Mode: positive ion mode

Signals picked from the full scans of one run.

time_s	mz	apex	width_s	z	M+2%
42	223.996	3.0e2	4	-	-
42	640.896	1.2e2	3	-	-
42	641.888	1.1e2	3	-	-
42	224.999	1.0e2	4	-	-
42	671.847	7.9e1	3	-	-
42	130.048	7.0e1	4	-	-
42	669.851	6.6e1	3	-	-
42	410.938	5.7e1	3	-	-
43	110.005	7.2e2	3	-	-
43	129.043	3.0e2	4	-	-
43	111.014	2.4e2	4	-	-
43	112.011	2.4e2	4	-	-
43	200.980	1.7e2	4	-	-
43	254.951	1.7e2	3	-	-
43	213.924	1.7e2	4	-	-
43	128.025	1.2e2	4	-	-
43	382.939	1.2e2	3	-	-
43	225.995	1.1e2	3	-	-
43	638.898	1.1e2	2	-	-
43	151.041	1.0e2	4	1	22
43	114.993	1.0e2	4	-	-
43	184.967	8.2e1	3	-	-
43	112.973	7.9e1	5	-	-
43	183.971	7.5e1	4	-	-
43	244.027	6.8e1	4	-	-
43	299.909	6.7e1	4	-	-
43	202.979	6.4e1	4	-	-
43	214.925	5.4e1	4	-	-
43	127.029	4.5e1	4	-	-
43	140.967	2.4e2	4	-	-
43	182.968	2.2e2	3	-	-
43	170.072	1.2e2	5	1	-
43	201.980	4.8e1	4	-	-
46	526.770	3.9e2	4	-	-
46	274.884	2.8e2	3	-	-
46	528.770	1.9e2	4	-	-
46	610.732	1.4e2	2	-	-
46	694.692	1.3e2	4	-	-
46	778.652	1.3e2	4	-	-
46	946.579	1.2e2	3	-	-
46	444.804	1.2e2	3	-	-
46	780.650	1.0e2	3	-	-
46	276.885	7.7e1	3	-	-
46	1200.468	6.7e1	4	-	-
46	1198.456	5.9e1	4	-	-
46	1031.532	5.7e1	3	-	-
46	846.627	4.8e1	3	-	-
46	1073.511	4.6e1	3	-	-
47	442.804	2.6e2	3	-	-
47	374.819	1.7e2	4	-	-
47	794.631	1.7e2	3	-	-
47	862.616	1.2e2	3	-	-
47	628.709	1.2e2	2	-	-
47	190.921	9.5e1	3	-	-
47	1370.381	4.8e1	2	-	-
47	290.853	2.8e3	4	-	-
47	206.886	1.7e3	2	-	-
47	542.739	1.2e3	3	-	-
47	292.855	9.9e2	3	-	-
47	122.926	9.6e2	2	-	-
47	458.778	9.3e2	3	1	48
47	544.740	6.6e2	4	-	-
47	800.588	1.9e2	2	-	-
47	710.667	1.8e2	5	-	-
47	546.742	1.5e2	4	-	-
47	878.589	1.5e2	3	-	-
47	962.548	1.3e2	2	-	-
47	1048.505	1.2e2	2	-	-
47	702.647	8.9e1	3	-	-
47	207.899	7.3e1	3	-	-
47	888.564	5.1e1	2	-	-
47	1039.527	5.1e1	4	-	-
47	965.547	4.6e1	3	-	-
47	1217.433	4.5e1	2	-	-
48	208.892	5.3e2	3	-	-
48	632.668	2.3e2	2	-	-
48	124.928	2.1e2	3	-	-
48	626.703	1.9e2	3	-	-
48	464.741	1.6e2	2	-	-
48	291.862	1.4e2	3	-	-
48	296.820	1.2e2	2	-	-
48	294.856	1.2e2	3	-	-
48	462.780	1.1e2	3	-	-
48	954.549	8.8e1	3	-	-
48	1047.495	5.7e1	2	-	-
48	1089.482	5.1e1	3	-	-
48	448.763	5.1e1	3	-	-
48	906.548	4.9e1	2	-	-
49	212.855	4.2e2	2	-	-
49	214.855	1.0e2	4	-	-
49	222.038	2.5e2	2	-	-
49	105.116	7.3e1	2	-	-
50	174.901	2.1e2	4	-	-
50	184.081	1.7e2	3	-	-
50	104.108	4.3e2	6	-	-
50	258.119	1.3e2	3	-	-
50	299.002	5.1e1	4	-	-
51	186.024	7.1e1	2	-	-
51	120.072	4.7e1	3	-	-
51	148.064	4.9e2	3	-	-
51	130.053	3.6e2	3	-	-
51	104.074	9.0e1	3	-	-
51	102.060	8.7e1	3	-	-
52	147.081	1.6e2	4	-	-
52	219.034	1.3e2	5	-	-
53	455.125	2.4e2	4	-	-
54	138.059	2.6e2	3	-	-
55	263.024	3.9e2	7	1	9
55	293.072	3.5e2	3	-	-
55	116.073	2.8e2	2	-	-
56	148.066	1.7e2	5	-	-
56	543.142	7.3e2	2	1	-
56	382.092	6.9e2	5	-	-
56	383.090	4.9e2	5	1	-
56	723.208	3.3e2	4	-	-
56	365.117	2.9e2	5	-	-
56	343.131	2.2e2	2	-	-
56	261.046	9.5e1	5	-	-
56	783.223	9.4e1	3	-	-
56	666.186	6.4e1	3	-	-
56	883.269	6.0e1	2	2	-
56	1066.340	5.2e1	4	-	-
57	325.121	5.0e2	2	-	-
57	335.073	3.2e2	2	-	-
57	127.043	2.7e2	4	-	-
57	276.126	1.9e2	3	-	-
57	145.055	1.8e2	3	-	-
57	123.061	9.4e1	3	-	-
57	163.066	8.9e1	2	-	-
57	261.051	8.4e1	5	-	-
57	348.078	7.0e2	2	-	-
57	738.166	1.6e2	4	1	-
57	484.129	9.8e1	2	-	-
57	277.112	9.0e1	2	-	-
57	476.177	7.5e1	3	-	-
57	541.149	6.0e1	4	-	-
57	514.139	6.0e1	2	-	-
57	147.084	5.4e1	3	-	-
57	725.218	5.1e1	3	-	-
58	396.045	7.9e1	8	-	-
58	275.999	5.5e1	8	-	-
58	837.140	5.2e1	5	-	-
60	517.013	6.9e1	3	-	-
61	118.091	5.9e1	4	-	-
65	263.027	1.2e2	7	-	-
66	277.979	7.4e1	9	-	-
66	322.985	4.4e1	5	-	-
74	141.965	7.2e1	23	-	-
77	118.090	8.1e1	5	-	-
78	348.077	7.3e2	3	-	-
78	349.086	1.1e2	3	-	-
78	146.096	6.5e1	4	-	-
78	277.043	5.0e1	4	-	-
81	185.015	6.8e1	6	-	-
83	243.001	5.1e1	5	-	-
85	133.038	6.6e1	5	-	-
86	150.065	9.2e1	5	-	-
86	150.062	1.1e2	5	-	-
89	169.018	2.1e2	4	-	-
89	242.999	1.3e2	3	-	-
89	113.027	7.1e1	3	-	-
89	449.987	6.8e1	2	-	-
89	125.028	5.3e1	3	-	-
90	393.995	1.9e2	3	1	-
90	129.022	1.7e2	3	-	-
90	438.990	1.5e2	4	-	-
90	139.007	1.4e2	4	1	-
90	440.995	4.6e1	3	-	-
100	123.048	1.9e2	8	-	-
102	165.060	1.8e2	8	1	-
107	141.964	1.0e2	22	-	-
109	322.094	9.3e1	12	1	-
110	332.144	1.2e2	3	-	-
111	113.040	6.8e1	4	-	-
113	182.085	4.0e2	3	1	-
113	165.059	3.0e2	3	-	-
113	136.080	1.4e2	3	-	-
113	147.049	7.0e1	3	-	-
113	123.049	6.1e1	4	-	-
113	307.087	3.4e2	3	2	-
113	613.173	2.3e2	3	-	-
113	484.130	1.1e2	4	-	-
113	308.093	8.3e1	3	-	-
114	101.026	1.1e2	3	1	-
116	170.049	6.1e1	2	-	-
118	348.081	2.2e2	2	-	-
118	132.104	2.8e2	3	-	-
119	268.108	9.5e2	4	-	-
119	269.116	1.8e2	3	-	-
119	136.067	1.6e2	3	-	-
123	152.062	5.4e1	4	-	-
124	132.105	3.5e2	4	1	-
127	346.123	4.6e1	2	-	-
130	229.161	6.6e1	2	-	-
132	113.970	6.0e1	10	-	-
138	113.970	5.3e1	14	-	-
139	158.969	4.9e1	15	-	-
145	158.965	5.1e1	7	-	-
153	166.089	5.4e2	4	-	-
153	120.081	4.9e2	2	-	-
